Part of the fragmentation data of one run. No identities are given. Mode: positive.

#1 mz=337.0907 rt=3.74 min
++++ (above 50% of base peak):
110.030
+++ (15-50%):
70.013	84.033	129.064	130.047	244.145
++ (4-15%):
83.013	111.032	120.042	147.077	155.060	266.143	292.969	337.090

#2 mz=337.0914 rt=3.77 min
++++ (above 50% of base peak):
110.029
+++ (15-50%):
70.013	120.041	129.063	130.048	244.144	266.142	337.091
++ (4-15%):
84.033	147.077	155.059	240.105	249.112	292.969

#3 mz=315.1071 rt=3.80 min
++++ (above 50% of base peak):
149.024
+++ (15-50%):
104.991
++ (4-15%):
98.931	105.995	150.030	176.957	292.964

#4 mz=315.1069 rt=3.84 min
++++ (above 50% of base peak):
149.025
+++ (15-50%):
104.990
++ (4-15%):
98.929	116.944	150.030	194.971

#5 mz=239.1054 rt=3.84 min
++++ (above 50% of base peak):
98.931	116.945
+++ (15-50%):
104.991	134.959	152.971	163.042
++ (4-15%):
71.899	139.966	147.081	176.962	194.989

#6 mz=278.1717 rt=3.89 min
++++ (above 50% of base peak):
105.026	117.029	191.057	205.074	218.084	233.109
+++ (15-50%):
91.008	155.052	178.047	179.055	192.063	203.058	204.066	278.172

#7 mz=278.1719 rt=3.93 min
++++ (above 50% of base peak):
105.026	117.029	191.057	205.074	218.084	233.110
+++ (15-50%):
91.008	155.051	178.048	179.055	192.062	203.059	204.066	278.172

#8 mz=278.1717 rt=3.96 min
++++ (above 50% of base peak):
105.027	117.029	191.057	205.075	218.084	233.109
+++ (15-50%):
91.008	129.031	155.051	179.055	192.063	203.059	204.067	278.172

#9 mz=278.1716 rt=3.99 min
++++ (above 50% of base peak):
117.029	191.057	205.074	218.084	233.110
+++ (15-50%):
91.008	105.027	129.031	155.052	178.048	179.055	203.059	204.067	278.171

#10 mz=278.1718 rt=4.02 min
++++ (above 50% of base peak):
105.027	117.029	191.057	205.074	218.084	233.109
+++ (15-50%):
91.008	129.032	155.052	178.048	179.055	192.063	204.065	278.173

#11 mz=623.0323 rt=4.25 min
++++ (above 50% of base peak):
540.002	623.033
+++ (15-50%):
455.982	477.983	558.013
++ (4-15%):
289.925	331.937	351.947	393.961	413.968	415.962	457.979	475.988	541.006

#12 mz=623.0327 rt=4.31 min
++++ (above 50% of base peak):
540.003	623.032
+++ (15-50%):
477.985	558.013
++ (4-15%):
331.938	333.934	351.945	393.960	413.968	415.963	455.980	475.988	541.006	559.017

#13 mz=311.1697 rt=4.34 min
++++ (above 50% of base peak):
209.090
+++ (15-50%):
153.020	210.095	237.090
++ (4-15%):
111.002	125.020	181.091	191.078

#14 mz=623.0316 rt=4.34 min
++++ (above 50% of base peak):
540.004	623.032
+++ (15-50%):
393.960	475.987	477.982	558.013
++ (4-15%):
331.939	351.948	413.969	415.963	455.983	478.988	541.006	559.020

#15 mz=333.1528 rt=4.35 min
++++ (above 50% of base peak):
149.025
+++ (15-50%):
104.990
++ (4-15%):
150.028

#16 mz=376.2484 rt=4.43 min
++++ (above 50% of base peak):
376.249
+++ (15-50%):
209.102	292.184	293.170	302.170
++ (4-15%):
208.117	218.104	275.156	303.172
+ (below 4%):
125.031	210.104	219.089	294.171	358.238

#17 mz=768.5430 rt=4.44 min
++++ (above 50% of base peak):
376.249
+++ (15-50%):
377.252	398.232
++ (4-15%):
393.277	394.262

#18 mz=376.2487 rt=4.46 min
++++ (above 50% of base peak):
376.248
+++ (15-50%):
292.186	293.171	302.170
++ (4-15%):
208.120	209.104	218.104	275.154
+ (below 4%):
125.031	126.014	210.089	294.174	303.174	358.244

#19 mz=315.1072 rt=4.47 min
++++ (above 50% of base peak):
149.025
+++ (15-50%):
104.991	150.030
++ (4-15%):
81.022	95.041	105.994	137.060	201.097	268.078	279.211

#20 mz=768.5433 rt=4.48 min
++++ (above 50% of base peak):
376.248
+++ (15-50%):
377.249	394.261	398.233
++ (4-15%):
338.257	378.252	393.274	395.258

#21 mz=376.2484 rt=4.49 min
++++ (above 50% of base peak):
376.250
+++ (15-50%):
209.103	292.186	302.170
++ (4-15%):
125.032	126.015	208.119	210.107	218.103	219.089	275.159	293.168	303.172
+ (below 4%):
358.237

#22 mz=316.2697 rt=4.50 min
++++ (above 50% of base peak):
149.026
+++ (15-50%):
95.039	104.991	109.059
++ (4-15%):
81.021	91.008	93.027	98.933	105.025	121.060	133.059	147.081	150.028	268.074

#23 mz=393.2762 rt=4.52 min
++++ (above 50% of base peak):
376.249
+++ (15-50%):
377.252
++ (4-15%):
209.101	292.184	293.172	302.170

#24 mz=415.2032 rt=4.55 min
++++ (above 50% of base peak):
119.045
+++ (15-50%):
120.050	135.042
++ (4-15%):
95.040	107.044	123.078	132.952	133.027	134.964	135.081	136.049	137.063	147.012	270.229

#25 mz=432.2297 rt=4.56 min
++++ (above 50% of base peak):
119.045	135.044
+++ (15-50%):
107.042
++ (4-15%):
84.979	104.949	111.000	120.046	133.025	136.048

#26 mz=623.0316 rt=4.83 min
++++ (above 50% of base peak):
540.004	623.033
+++ (15-50%):
393.960	413.969	475.987	477.984	558.016
++ (4-15%):
125.953	331.940	351.946	353.942	415.966	455.982	541.006

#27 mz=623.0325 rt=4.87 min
++++ (above 50% of base peak):
540.003	623.032
+++ (15-50%):
393.962	455.981	475.986	477.983	558.014
++ (4-15%):
289.924	331.940	351.944	413.967	415.964	457.978	541.007

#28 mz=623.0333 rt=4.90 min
++++ (above 50% of base peak):
540.003	623.031
+++ (15-50%):
393.959	475.989	477.983	558.014
++ (4-15%):
289.926	331.938	351.945	413.967	415.964	455.981	541.007	559.021

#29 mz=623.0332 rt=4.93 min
++++ (above 50% of base peak):
540.003	623.033
+++ (15-50%):
393.961	455.980	475.986	477.983	558.014
++ (4-15%):
287.930	331.940	351.946	413.967	415.962	457.978	541.007

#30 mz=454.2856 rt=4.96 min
++++ (above 50% of base peak):
313.257
+++ (15-50%):
282.261
++ (4-15%):
85.052	111.076	148.982	186.966	314.260	371.150

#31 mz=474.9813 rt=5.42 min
++++ (above 50% of base peak):
363.157
+++ (15-50%):
307.093	419.224
++ (4-15%):
115.036	128.914	193.056	224.918	228.957	251.028	268.979	308.097	364.170	417.293

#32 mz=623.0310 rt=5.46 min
++++ (above 50% of base peak):
540.003	623.032
+++ (15-50%):
455.979	475.989	477.982	558.015
++ (4-15%):
291.924	331.938	351.947	352.937	393.962	413.970	415.962	541.006

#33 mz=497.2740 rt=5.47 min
++++ (above 50% of base peak):
497.276
+++ (15-50%):
104.949	441.206
++ (4-15%):
128.913	175.004	178.066	268.977	356.143	364.165	421.232	437.184

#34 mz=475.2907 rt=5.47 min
++++ (above 50% of base peak):
251.027	307.094	363.160
+++ (15-50%):
252.032	308.096	364.161	473.340
++ (4-15%):
83.037	104.949	146.968	419.231

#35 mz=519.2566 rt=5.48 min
++++ (above 50% of base peak):
519.257
++ (4-15%):
104.949	517.365
+ (below 4%):
175.004	186.965	228.956	251.111	308.094	328.133	363.157

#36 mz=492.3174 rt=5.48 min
++++ (above 50% of base peak):
307.093	363.161
+++ (15-50%):
251.027	364.165	419.230
++ (4-15%):
104.949	128.916	252.033	308.098	365.164	420.228	441.209	475.292

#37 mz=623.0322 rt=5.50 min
++++ (above 50% of base peak):
540.003	623.032
+++ (15-50%):
477.984	558.015
++ (4-15%):
331.936	351.946	393.958	395.956	413.969	415.962	455.982	457.975	475.988	541.009

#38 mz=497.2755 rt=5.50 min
++++ (above 50% of base peak):
497.275
+++ (15-50%):
441.211
++ (4-15%):
104.949	186.967	308.099	385.141	442.212
+ (below 4%):
262.951	309.106

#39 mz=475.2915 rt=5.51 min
++++ (above 50% of base peak):
251.027	307.093	363.159
+++ (15-50%):
364.164
++ (4-15%):
252.031	308.097	419.233	473.339

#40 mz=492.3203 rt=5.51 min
++++ (above 50% of base peak):
307.094	363.160
+++ (15-50%):
251.026	364.164	419.223
++ (4-15%):
128.915	308.098	365.165	420.227	421.234	475.290

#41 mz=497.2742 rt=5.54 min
++++ (above 50% of base peak):
497.276
+++ (15-50%):
441.213
++ (4-15%):
365.170	442.216
+ (below 4%):
104.948	128.915	175.014	176.031	186.966	268.979	308.097	309.101	364.161	385.140

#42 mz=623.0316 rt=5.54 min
++++ (above 50% of base peak):
540.003	623.031
+++ (15-50%):
393.962	475.989	477.984	558.014
++ (4-15%):
228.959	289.926	351.949	373.956	413.968	415.968	455.981	541.006

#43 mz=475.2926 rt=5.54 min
++++ (above 50% of base peak):
251.025	307.093	363.161
+++ (15-50%):
364.163
++ (4-15%):
252.031	308.098	419.226

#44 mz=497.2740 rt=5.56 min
++++ (above 50% of base peak):
497.275
+++ (15-50%):
441.208
++ (4-15%):
365.168	442.215
+ (below 4%):
104.950	186.968	252.032	253.030	308.100	309.102	310.104	364.162	421.236	443.212

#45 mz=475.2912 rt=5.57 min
++++ (above 50% of base peak):
251.025	307.093	363.160
+++ (15-50%):
308.097	364.164
++ (4-15%):
252.028	419.227

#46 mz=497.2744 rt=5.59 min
++++ (above 50% of base peak):
497.273
+++ (15-50%):
441.209
++ (4-15%):
365.166	442.211
+ (below 4%):
104.949	186.967	251.027	252.025	253.038	308.093	309.099	364.157	385.139	443.212

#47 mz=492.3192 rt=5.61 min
++++ (above 50% of base peak):
307.093	363.160
+++ (15-50%):
251.025	364.164	419.226
++ (4-15%):
104.948	308.097	420.230	475.297

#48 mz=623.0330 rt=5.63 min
++++ (above 50% of base peak):
540.003	623.032
+++ (15-50%):
475.986	477.984	558.016
++ (4-15%):
228.959	289.923	291.919	331.939	393.960	413.967	415.964	455.982	541.010

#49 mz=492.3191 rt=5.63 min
++++ (above 50% of base peak):
307.092	363.160
+++ (15-50%):
251.025	308.099	364.165	419.227
++ (4-15%):
104.950	176.034	186.967	252.032	420.230	441.212

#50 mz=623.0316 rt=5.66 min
++++ (above 50% of base peak):
540.003	623.031
+++ (15-50%):
477.986	558.013
++ (4-15%):
228.958	331.939	351.946	393.962	413.966	415.962	455.980	457.976	475.986	541.006

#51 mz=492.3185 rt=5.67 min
++++ (above 50% of base peak):
307.092	363.161
+++ (15-50%):
104.949	251.025	364.163	419.226
++ (4-15%):
128.914	175.002	186.967	244.931	252.029	308.097	420.229	475.295

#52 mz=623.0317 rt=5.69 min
++++ (above 50% of base peak):
540.003	623.033
+++ (15-50%):
393.960	475.986	477.982	558.017
++ (4-15%):
228.960	331.938	351.945	373.952	413.969	415.962	455.979	541.007

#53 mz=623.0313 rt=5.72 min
++++ (above 50% of base peak):
540.003	623.032
+++ (15-50%):
413.969	415.967	475.989	477.983	558.014
++ (4-15%):
228.962	289.923	331.937	351.950	393.959	455.983	541.009

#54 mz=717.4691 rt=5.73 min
++++ (above 50% of base peak):
194.975
+++ (15-50%):
523.466	537.487	559.467	657.444	717.469
++ (4-15%):
120.927	228.959	519.259	524.475	538.485	560.475	658.455	715.512

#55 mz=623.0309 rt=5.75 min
++++ (above 50% of base peak):
540.003	623.032
+++ (15-50%):
393.959	475.987	477.982	558.013
++ (4-15%):
228.961	269.919	331.939	351.950	413.968	455.982	457.976	541.007

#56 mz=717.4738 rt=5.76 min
++++ (above 50% of base peak):
194.975
+++ (15-50%):
523.469	537.487	657.450	717.474
++ (4-15%):
120.925	228.960	524.472	525.476	538.489	539.493	559.467	658.448	714.513

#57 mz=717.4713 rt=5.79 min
++++ (above 50% of base peak):
194.975
+++ (15-50%):
523.470	537.485	559.465	657.445	717.475
++ (4-15%):
120.926	519.251	524.489	525.484	538.489	560.473	575.496	658.458

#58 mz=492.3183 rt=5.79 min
++++ (above 50% of base peak):
307.091	363.162
+++ (15-50%):
251.026	364.161	419.230
++ (4-15%):
104.948	128.912	186.967	244.932	252.029	268.979	308.097	365.163	420.233

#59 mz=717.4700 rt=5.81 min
++++ (above 50% of base peak):
194.975
+++ (15-50%):
523.469	537.485	559.464
++ (4-15%):
120.926	228.961	524.469	525.475	538.488	560.470	657.449	658.459	714.504	717.471

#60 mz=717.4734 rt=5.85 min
++++ (above 50% of base peak):
194.975
+++ (15-50%):
523.474	537.483	559.466	657.448	717.472
++ (4-15%):
177.993	228.960	524.474	525.474	538.490	658.452	659.456	714.507

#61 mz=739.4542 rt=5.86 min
++++ (above 50% of base peak):
739.454
+++ (15-50%):
198.947	551.503	736.489
++ (4-15%):
142.910	181.966	188.939	216.962	228.961	475.246	497.225	552.499	680.429	737.491

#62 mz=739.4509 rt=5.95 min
++++ (above 50% of base peak):
739.452
+++ (15-50%):
198.948	551.498	552.500	736.491	737.493
++ (4-15%):
176.031	181.966	224.857	228.962	244.929	475.238	679.436	680.443

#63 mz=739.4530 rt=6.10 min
++++ (above 50% of base peak):
736.490	739.454
+++ (15-50%):
181.966	198.946	551.498	679.434	737.491
++ (4-15%):
199.981	216.959	423.182	475.241	497.242	552.506	680.430

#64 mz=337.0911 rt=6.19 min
++++ (above 50% of base peak):
104.949
+++ (15-50%):
175.003	186.967	337.090
++ (4-15%):
172.947	184.862	277.119	319.196	335.171

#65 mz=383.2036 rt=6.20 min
++++ (above 50% of base peak):
301.195
+++ (15-50%):
104.950	184.860	302.197
++ (4-15%):
182.863

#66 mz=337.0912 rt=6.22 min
++++ (above 50% of base peak):
104.949
+++ (15-50%):
175.002	184.861	337.091
++ (4-15%):
80.900	90.928	162.880	172.949	176.036	186.966	254.960	335.167	335.203

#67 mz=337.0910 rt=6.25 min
++++ (above 50% of base peak):
104.948
+++ (15-50%):
184.859	186.966
++ (4-15%):
90.931	172.951	175.006	187.967	254.968	335.129	337.095

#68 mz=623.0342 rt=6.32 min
++++ (above 50% of base peak):
540.003	623.033
+++ (15-50%):
184.861	393.961	475.987	477.982	558.013
++ (4-15%):
228.959	331.938	413.966	415.966	455.980	457.977	541.005

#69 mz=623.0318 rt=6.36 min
++++ (above 50% of base peak):
540.003	623.033
+++ (15-50%):
393.960	477.985	558.011
++ (4-15%):
184.859	228.960	289.925	331.939	351.946	415.964	455.981	475.987	541.007

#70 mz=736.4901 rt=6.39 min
++++ (above 50% of base peak):
736.488
+++ (15-50%):
198.945
++ (4-15%):
167.949	181.964	184.864	194.973	315.208	401.198	466.222	551.501	679.430
+ (below 4%):
228.966	287.180	693.449

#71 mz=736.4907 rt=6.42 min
++++ (above 50% of base peak):
736.488
+++ (15-50%):
198.947
++ (4-15%):
181.965	184.859	185.961	194.978	287.182	315.213	401.200	551.503	679.432
+ (below 4%):
244.937	429.229	466.220

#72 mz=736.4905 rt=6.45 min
++++ (above 50% of base peak):
736.490
+++ (15-50%):
198.947
++ (4-15%):
167.948	181.968	184.046	185.962	287.178	401.202	429.233	446.713	551.502	679.434
+ (below 4%):
194.977	693.437

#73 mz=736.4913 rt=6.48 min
++++ (above 50% of base peak):
736.491
++ (4-15%):
167.947	181.967	185.961	194.977	198.946	242.828	287.180	315.208	401.199	494.260	551.506	679.427	693.445

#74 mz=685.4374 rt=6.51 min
++++ (above 50% of base peak):
685.437
++ (4-15%):
120.931	163.975	184.862	228.962	284.797	519.257	520.266	523.469
+ (below 4%):
125.055	266.872	401.196	545.454	643.423

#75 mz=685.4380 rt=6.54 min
++++ (above 50% of base peak):
685.439
++ (4-15%):
163.976	184.860	519.260	523.468	643.429
+ (below 4%):
109.059	120.927	242.823	243.822	346.776	520.271	545.455	644.444

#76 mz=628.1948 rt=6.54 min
++++ (above 50% of base peak):
223.039	355.058
+++ (15-50%):
225.019	284.990	299.045	356.058	357.058	359.016	371.089
++ (4-15%):
224.037	300.045	301.041	360.014	372.091

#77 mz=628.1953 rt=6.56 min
++++ (above 50% of base peak):
223.040	299.045	355.057
+++ (15-50%):
225.021	284.990	300.044	356.057	357.056	359.016	371.093
++ (4-15%):
184.858	224.038	285.991	372.091

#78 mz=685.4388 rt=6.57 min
++++ (above 50% of base peak):
685.439
++ (4-15%):
519.254	523.474
+ (below 4%):
120.927	163.978	184.861	369.166	401.195	510.459	520.267	524.471	643.430	683.307	683.478

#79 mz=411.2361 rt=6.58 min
++++ (above 50% of base peak):
329.228
+++ (15-50%):
104.949	184.860	330.234
++ (4-15%):
181.054	186.965	409.206

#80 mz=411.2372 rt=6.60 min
++++ (above 50% of base peak):
329.228
+++ (15-50%):
104.950	184.859	330.230
++ (4-15%):
132.951	186.964	239.070	255.098

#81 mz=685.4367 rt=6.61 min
++++ (above 50% of base peak):
685.438
++ (4-15%):
163.976	519.256	523.467
+ (below 4%):
184.858	186.965	284.794	346.768	447.712	497.266	520.260	524.464	609.395	643.436

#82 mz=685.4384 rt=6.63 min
++++ (above 50% of base peak):
685.438
++ (4-15%):
163.977	184.859	519.262	520.263	523.469	545.453
+ (below 4%):
446.705	524.474	531.440	546.461	643.443	665.465	683.273

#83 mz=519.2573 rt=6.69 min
++++ (above 50% of base peak):
519.257
++ (4-15%):
184.859
+ (below 4%):
123.003	137.020	186.964	197.051	242.828	389.294	444.382	517.384	517.422	517.466

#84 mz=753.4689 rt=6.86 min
++++ (above 50% of base peak):
753.470
+++ (15-50%):
198.946	750.506
++ (4-15%):
181.967	184.861	216.963	346.778	475.245	497.226	519.262	685.432	686.446	693.451	751.515

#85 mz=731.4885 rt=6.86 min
++++ (above 50% of base peak):
194.974	671.465
+++ (15-50%):
120.925	177.994	537.486	551.497	552.503	573.482	574.486	672.467	687.445	728.523	731.487
++ (4-15%):
553.511

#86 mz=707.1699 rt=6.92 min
++++ (above 50% of base peak):
551.501
+++ (15-50%):
551.324	552.506	607.389	707.169
++ (4-15%):
95.041	111.073	137.096	184.862	299.039	355.054	357.058	495.260	663.460

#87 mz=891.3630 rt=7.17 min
++++ (above 50% of base peak):
891.362
++ (4-15%):
750.508	751.513	753.467
+ (below 4%):
176.035	177.057	184.859	198.947	231.038	415.137	416.135	752.503	754.468	870.373

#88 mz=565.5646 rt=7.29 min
++++ (above 50% of base peak):
282.260	310.296
+++ (15-50%):
184.860	283.262	299.291	309.309	311.299	327.321	565.562
++ (4-15%):
242.825	244.932	281.276	328.328	563.309

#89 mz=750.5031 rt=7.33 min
++++ (above 50% of base peak):
181.966	750.505
+++ (15-50%):
184.860	198.948	480.239	587.545	685.439	693.449
++ (4-15%):
88.065	199.981	423.185	475.233	588.546	686.438

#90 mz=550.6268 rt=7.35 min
++++ (above 50% of base peak):
550.627
++ (4-15%):
184.860
+ (below 4%):
123.003	181.055	186.967	196.970	235.111	244.823	284.810	298.333	319.208	346.781	469.318	548.607

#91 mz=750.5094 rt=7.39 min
++++ (above 50% of base peak):
750.504
+++ (15-50%):
181.966	198.947	587.547	685.440	693.443
++ (4-15%):
104.947	184.860	315.210	480.238	519.261	550.813	686.450	694.464

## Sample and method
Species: Pseudomonas fluorescens
MS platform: impact HD
Preparation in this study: Culture extracts by C18 SPE, resuspended in 80% methanol with amitriptyline standard; UltiMate 3000 UPLC, Kinetex C18 column (50x2.1 mm), Maxis Q-TOF, ESI positive, 5-100% acetonitrile gradient.
Extract: water
Medium: DSMZ medium 514
Strain: DSM 106121
Setting: growth temperature 28 C
Study: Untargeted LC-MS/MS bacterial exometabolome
